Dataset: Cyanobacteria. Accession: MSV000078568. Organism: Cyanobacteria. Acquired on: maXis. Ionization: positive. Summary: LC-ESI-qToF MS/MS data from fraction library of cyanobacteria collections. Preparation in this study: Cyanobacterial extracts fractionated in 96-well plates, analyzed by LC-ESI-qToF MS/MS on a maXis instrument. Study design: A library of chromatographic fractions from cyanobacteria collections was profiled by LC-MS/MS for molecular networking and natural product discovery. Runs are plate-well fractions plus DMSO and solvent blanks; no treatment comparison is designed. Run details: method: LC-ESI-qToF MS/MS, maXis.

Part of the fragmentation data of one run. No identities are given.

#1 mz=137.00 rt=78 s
76.45	7
90.48	16
97.51	8
97.99	45
98.18	7
99.00	8
99.49	27
105.54	7
107.00	91
108.49	33
109.00	8
109.01	7
116.00	100
116.51	7
117.00	7
117.50	8
125.01	26
127.51	8

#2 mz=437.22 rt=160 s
109.83	9
140.06	8
205.89	8
210.95	10
277.12	8
297.01	8
305.45	8
323.41	12
326.90	11
341.56	8
352.06	10
354.05	8
359.22	9
374.18	9
379.21	8
381.39	8
437.10	8
437.24	100

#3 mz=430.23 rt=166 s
99.04	10
123.12	14
128.11	13
167.10	10
216.12	45
273.02	20
298.21	12
314.91	10
351.00	10
353.28	9
364.99	10
381.92	11
393.14	11
395.08	10
406.87	13
413.31	11
428.25	11
430.24	100

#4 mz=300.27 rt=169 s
140.14	11
141.15	6
162.98	5
180.99	3
206.54	4
220.93	4
222.93	4
225.00	5
234.52	3
239.24	3
240.16	4
240.99	5
257.25	5
281.17	4
282.92	3
300.21	4
300.28	100
300.33	4

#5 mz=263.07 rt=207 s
49.24	7
92.78	7
97.38	7
106.71	7
132.05	9
162.97	10
180.95	7
208.94	8
210.03	10
218.08	7
225.11	8
235.08	26
238.98	8
254.04	9
255.13	8
261.13	26
263.08	100
263.12	17

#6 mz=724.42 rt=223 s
133.98	5
192.95	7
226.95	6
257.32	9
268.96	7
435.74	5
437.19	100
438.20	36
439.20	14
441.01	6
565.20	6
602.87	7
627.10	5
631.74	6
644.78	6
651.79	6
656.82	6
659.35	5

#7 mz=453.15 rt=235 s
165.01	6
183.07	9
223.11	7
252.99	6
303.35	6
323.44	7
353.03	7
355.15	7
366.86	8
373.21	7
391.58	6
399.42	8
404.87	7
413.26	7
433.38	6
451.23	7
453.17	100
453.33	6

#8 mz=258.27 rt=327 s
74.37	9
111.12	8
124.12	8
141.09	7
145.21	9
152.10	9
157.08	7
179.14	8
183.31	8
186.92	11
207.60	8
214.33	7
218.06	8
223.13	8
232.03	8
256.26	34
256.31	8
258.28	100

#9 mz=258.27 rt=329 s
72.94	6
96.09	6
111.04	6
144.06	7
161.91	6
163.15	6
169.03	6
177.16	10
178.95	6
189.17	12
215.99	6
226.46	6
239.11	6
241.24	6
247.36	7
256.26	10
258.12	7
258.28	100

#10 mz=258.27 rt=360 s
51.68	4
95.69	4
133.13	3
140.14	4
145.03	4
176.12	3
177.92	3
186.99	3
188.98	4
199.65	3
218.95	4
240.27	3
255.88	4
256.26	4
256.30	38
257.92	3
258.06	4
258.28	100

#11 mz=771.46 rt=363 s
226.95	10
288.92	10
307.04	6
341.14	5
357.99	5
362.23	7
371.92	5
388.84	7
414.26	7
434.85	5
607.75	7
639.87	5
674.77	7
705.04	5
732.86	6
767.54	5
771.49	100
771.84	5

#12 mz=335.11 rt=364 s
154.05	9
205.02	9
205.91	10
213.20	10
232.94	8
258.28	10
259.31	8
277.87	10
285.04	9
292.11	9
293.89	7
300.02	7
308.58	8
320.45	8
332.47	8
333.25	9
335.13	100
335.21	17

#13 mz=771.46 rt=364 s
205.07	5
226.95	5
231.06	7
247.20	6
301.14	5
304.43	8
371.28	5
459.20	6
480.84	5
609.33	7
646.68	6
654.37	5
672.83	6
674.23	5
684.30	6
699.05	5
729.85	6
771.49	100

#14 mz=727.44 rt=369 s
227.13	3
260.94	3
274.13	4
288.92	3
301.14	3
304.91	4
370.93	3
434.90	3
446.09	4
567.78	3
643.36	3
671.44	4
707.47	4
724.43	4
725.52	5
725.85	4
727.22	4
727.46	100

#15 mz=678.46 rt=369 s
133.09	27
165.09	31
226.95	24
243.12	25
301.14	54
356.24	26
391.20	27
393.88	27
400.14	26
403.25	29
404.93	24
467.52	24
495.77	23
528.73	23
541.94	29
612.35	25
673.11	23
678.48	100

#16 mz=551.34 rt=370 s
171.06	6
199.09	6
262.93	6
273.07	7
274.98	8
275.08	11
276.09	10
288.91	6
301.14	13
425.21	7
435.95	9
464.81	7
467.25	6
511.47	8
525.06	6
532.20	6
551.28	6
551.35	100

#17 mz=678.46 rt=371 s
201.11	50
224.92	50
243.08	47
262.93	71
335.15	49
384.87	54
391.19	64
435.27	49
439.19	58
485.10	55
507.77	53
547.78	54
556.89	51
613.04	55
636.42	50
661.43	58
661.48	50
678.48	100

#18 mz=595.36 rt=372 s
155.07	3
159.90	3
173.02	3
243.11	3
244.94	3
250.07	3
266.11	3
301.14	4
315.17	3
429.83	3
457.89	3
469.25	3
509.27	11
510.28	4
530.76	3
546.61	4
549.65	3
595.38	100

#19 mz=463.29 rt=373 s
162.94	7
237.92	7
250.07	6
328.13	7
337.16	6
365.14	9
370.98	6
385.19	7
388.23	7
394.90	8
402.81	7
406.16	7
422.66	9
461.25	6
463.08	7
463.30	100

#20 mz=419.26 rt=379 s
67.74	2
97.11	2
155.08	2
171.07	2
213.92	2
231.57	2
242.99	3
282.91	2
298.66	2
317.65	2
338.25	2
340.50	2
350.89	2
367.55	2
399.52	2
419.10	2
419.18	12
419.28	100

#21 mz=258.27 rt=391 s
76.15	4
107.52	4
109.77	4
135.11	4
162.98	4
166.81	6
176.08	5
185.97	4
187.07	5
189.16	4
192.95	4
210.51	4
216.19	4
228.04	5
249.00	5
256.26	8
257.96	5
258.28	100

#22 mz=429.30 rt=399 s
45.87	8
158.96	6
206.91	8
210.88	7
226.95	19
295.05	7
316.86	6
332.24	10
363.00	7
370.74	7
376.41	8
385.18	15
387.19	6
426.28	7
426.75	6
427.38	7
429.03	8
429.32	100

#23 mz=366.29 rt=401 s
122.92	7
135.05	8
140.07	7
158.96	9
158.98	7
160.09	8
165.09	7
198.08	8
235.09	7
245.04	7
288.92	7
307.13	7
308.04	7
319.85	10
323.17	7
327.41	8
328.18	7
366.30	100

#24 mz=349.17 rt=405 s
140.05	7
169.43	6
199.06	7
201.91	7
235.10	8
235.13	7
261.10	6
263.84	7
270.31	9
282.91	7
290.18	8
307.89	6
315.05	7
321.54	7
327.06	6
345.84	8
347.22	7
349.18	100

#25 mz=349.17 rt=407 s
119.09	4
200.88	5
202.62	4
205.85	5
220.93	7
235.13	4
270.31	5
271.31	4
273.30	4
280.96	4
304.93	4
305.94	4
315.12	4
332.99	4
347.22	4
349.18	100
349.26	5
349.31	4

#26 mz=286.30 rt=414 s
173.03	1
186.98	2
211.08	2
220.93	2
221.27	2
233.05	2
235.03	2
236.14	2
237.03	2
264.09	2
268.30	2
272.23	1
284.30	2
284.33	22
286.13	2
286.25	1
286.27	2
286.31	100

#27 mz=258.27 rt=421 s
49.94	8
54.16	7
59.55	9
85.96	7
142.92	6
144.00	6
157.06	6
184.98	6
203.18	6
232.95	9
239.24	7
247.87	6
256.13	8
256.26	10
256.31	6
258.19	7
258.28	100
258.42	7

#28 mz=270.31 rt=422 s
106.21	8
110.90	6
118.81	8
135.05	7
142.14	8
143.08	5
158.95	8
174.14	5
199.44	8
205.99	6
225.55	7
239.05	6
247.11	7
253.03	7
253.14	6
253.18	6
270.32	100

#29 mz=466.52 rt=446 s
123.48	7
135.05	9
260.89	9
264.93	8
304.42	7
305.86	7
375.15	9
375.29	8
383.15	7
384.51	9
392.21	9
401.24	9
403.10	10
421.16	10
442.14	9
442.19	8
464.43	8
466.54	100

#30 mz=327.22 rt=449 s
80.35	8
111.12	6
120.30	7
136.97	8
168.41	8
175.00	6
175.98	7
197.08	7
249.17	8
265.25	7
283.13	7
286.08	8
286.31	16
287.31	8
302.57	9
320.34	8
325.21	23
327.23	100

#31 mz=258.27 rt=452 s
66.48	9
100.90	6
123.11	6
130.05	8
132.91	6
141.16	8
149.07	7
173.56	6
178.91	6
189.16	6
190.98	6
191.98	7
200.20	7
240.27	8
256.26	14
256.30	20
257.95	8
258.28	100

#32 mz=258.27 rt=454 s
80.21	9
94.05	11
98.20	9
115.05	13
119.08	9
133.11	8
167.08	9
170.07	9
178.98	10
179.97	9
183.09	10
190.11	10
201.17	11
215.93	9
256.26	36
256.55	9
258.10	12
258.28	100

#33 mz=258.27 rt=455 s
55.49	5
83.70	5
85.45	5
109.11	5
116.10	5
130.13	7
136.28	6
149.14	5
173.97	5
192.18	5
199.08	5
208.77	5
214.92	5
226.21	5
232.92	8
250.94	5
256.26	100
258.28	77

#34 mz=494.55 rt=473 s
127.26	6
158.96	6
206.89	7
226.95	15
265.17	9
288.93	10
294.96	7
300.90	6
383.00	6
413.93	8
424.90	8
455.30	6
460.29	6
461.20	7
479.42	6
483.60	7
491.33	8
494.56	100

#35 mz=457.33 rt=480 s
90.98	8
172.91	8
221.50	7
226.97	8
227.96	9
275.09	8
318.40	10
332.05	10
333.14	7
349.85	7
387.17	7
419.08	8
428.82	9
455.29	5
455.33	8
457.20	7
457.26	8
457.35	100

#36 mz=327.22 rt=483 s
63.04	6
77.68	5
109.10	6
113.08	6
125.99	7
151.45	5
160.03	6
169.09	5
184.10	5
247.13	6
261.15	5
286.31	7
287.31	6
316.59	6
325.16	13
325.23	8
325.28	17
327.23	100

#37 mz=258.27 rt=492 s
107.96	8
110.21	10
119.08	8
128.26	9
147.09	7
149.07	7
160.13	10
161.25	7
171.64	6
177.05	7
178.00	8
178.99	8
236.71	7
239.16	7
253.48	9
255.08	7
256.26	13
258.28	100

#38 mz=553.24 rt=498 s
164.92	4
357.13	3
361.87	4
417.22	3
418.88	5
419.18	5
420.19	4
427.82	4
438.13	4
502.95	3
503.10	3
509.21	4
518.85	3
528.49	4
535.55	3
550.76	3
551.32	3
553.26	100

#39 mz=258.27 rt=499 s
120.83	6
126.03	6
146.02	6
172.05	6
173.00	6
178.99	5
179.99	5
184.98	4
185.01	5
197.02	7
202.99	5
207.18	7
219.10	5
220.10	6
233.93	5
256.26	5
256.29	6
258.28	100

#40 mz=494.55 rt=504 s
165.05	8
184.89	7
199.82	8
216.92	9
220.94	5
226.96	7
262.37	5
262.91	5
270.32	13
274.94	6
288.92	10
289.93	6
302.02	7
386.63	6
412.79	6
455.38	6
492.56	6
494.57	100

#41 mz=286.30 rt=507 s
70.45	4
127.15	3
138.01	3
144.11	4
181.85	3
183.21	3
187.08	4
220.93	4
226.93	3
227.33	4
236.07	4
241.49	4
250.26	4
268.02	4
268.30	5
284.25	3
284.29	7
286.31	100

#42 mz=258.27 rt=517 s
68.11	7
73.74	7
116.06	6
135.11	7
144.01	6
149.97	6
180.24	6
181.99	8
188.09	7
189.17	8
219.17	8
231.88	6
233.89	9
238.03	7
239.14	8
256.26	15
256.30	9
258.28	100

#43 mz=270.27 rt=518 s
77.58	5
119.09	6
122.76	5
132.99	5
139.19	5
158.96	4
160.14	4
200.99	4
201.57	4
209.12	4
210.66	4
212.99	5
215.81	4
224.91	4
225.50	4
233.23	4
268.26	4
270.28	100

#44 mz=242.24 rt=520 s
95.09	7
97.10	6
97.62	6
117.94	8
118.96	6
119.06	6
120.08	5
184.12	6
199.03	6
200.08	6
200.64	7
213.12	6
213.64	6
222.20	6
223.14	6
237.48	8
242.06	6
242.25	100

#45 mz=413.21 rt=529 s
109.06	6
144.64	5
172.15	7
226.96	5
256.98	7
303.14	5
308.13	5
341.25	6
366.91	6
371.16	9
371.22	6
375.21	5
389.73	6
402.72	6
411.12	6
413.23	100
413.28	17
413.32	8

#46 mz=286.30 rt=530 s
86.66	3
93.64	3
150.04	2
158.97	2
160.14	2
183.96	3
191.54	2
195.06	3
220.94	4
231.09	2
236.93	3
258.21	3
262.89	3
277.48	2
283.11	3
284.29	100
286.20	3
286.31	76

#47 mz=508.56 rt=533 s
177.11	7
226.95	11
256.27	6
284.35	6
320.17	7
371.16	10
409.52	6
433.77	6
439.17	6
441.15	6
454.73	6
456.83	6
476.29	6
483.63	6
498.74	8
508.47	8
508.58	100
508.72	6

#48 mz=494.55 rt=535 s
205.74	2
226.95	10
226.98	2
228.89	2
231.36	2
288.92	5
342.80	2
356.91	3
374.22	2
376.17	2
416.26	2
446.84	2
456.08	2
489.22	2
492.55	6
494.56	100
494.69	2
494.84	3

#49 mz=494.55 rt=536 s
202.90	2
209.09	3
220.93	2
226.95	10
268.88	2
288.92	4
289.92	2
318.48	2
362.93	4
373.23	3
430.09	3
441.49	2
449.35	2
459.82	2
492.32	2
492.55	3
494.57	100
494.69	3

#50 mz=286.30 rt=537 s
111.12	3
113.13	3
127.78	3
146.11	3
158.12	3
180.24	3
202.95	4
205.00	3
220.93	6
235.06	4
260.24	3
267.56	4
284.26	3
284.29	11
284.33	4
286.31	100
286.42	3
286.61	3

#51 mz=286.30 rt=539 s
55.92	2
98.10	3
110.14	3
111.12	2
114.36	3
117.08	3
123.09	2
168.74	3
215.15	3
220.93	10
229.10	3
268.30	3
284.22	2
284.29	13
286.02	3
286.31	100
286.36	5
286.44	3

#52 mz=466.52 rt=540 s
237.00	2
240.27	2
242.28	3
264.13	2
277.04	2
311.16	3
371.17	2
379.14	2
383.15	2
412.19	2
430.29	4
430.78	3
433.44	2
442.70	2
447.31	2
464.34	2
466.32	4
466.53	100

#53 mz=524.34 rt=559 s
57.89	10
99.81	7
158.96	8
233.17	8
253.14	8
264.28	8
268.29	8
275.08	8
313.42	9
472.55	8
488.83	9
521.35	8
521.59	15
521.89	9
522.59	88
524.36	100
524.46	11
524.60	18

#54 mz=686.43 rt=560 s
133.09	7
158.97	8
191.13	8
226.95	12
253.18	7
291.14	7
294.93	7
362.92	8
363.26	9
385.23	8
518.81	8
589.53	7
650.90	7
657.42	11
657.53	12
683.98	8
686.45	100
686.62	9

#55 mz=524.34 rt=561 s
158.97	9
231.20	6
275.96	7
288.92	7
308.04	7
322.98	6
343.13	7
344.99	8
357.14	6
472.26	7
516.30	6
521.30	7
521.58	11
522.26	8
522.59	100
523.99	8
524.36	73
524.60	14

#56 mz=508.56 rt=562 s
214.16	4
226.95	7
273.91	4
278.21	4
284.30	7
308.89	4
370.47	4
371.17	4
400.08	4
400.90	4
424.15	4
437.36	4
471.25	4
493.07	4
504.82	4
506.57	4
508.35	5
508.58	100

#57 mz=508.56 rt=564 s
111.12	5
177.11	6
193.30	5
210.12	6
226.95	10
284.30	11
288.94	5
298.17	6
306.90	16
371.16	6
371.22	5
380.82	5
449.80	5
474.30	7
483.82	5
508.45	6
508.55	82
508.58	100

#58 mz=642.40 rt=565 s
158.96	10
200.95	11
226.96	10
228.14	9
244.02	12
254.15	10
276.15	13
289.93	14
306.94	10
334.31	12
433.19	9
507.13	10
507.16	12
510.86	15
532.56	11
639.47	9
640.45	11
642.42	100

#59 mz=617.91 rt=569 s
198.96	96
226.96	69
244.09	80
408.46	92
416.94	96
430.91	75
447.93	86
452.91	100
504.88	82
564.70	80
579.28	71
584.90	94
614.05	78
614.59	71
615.32	75
615.43	82
617.93	78

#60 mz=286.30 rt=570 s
80.20	6
183.08	7
192.86	5
217.12	6
220.94	6
225.09	7
250.90	7
254.19	6
259.42	6
263.24	6
269.30	6
284.29	10
286.31	100
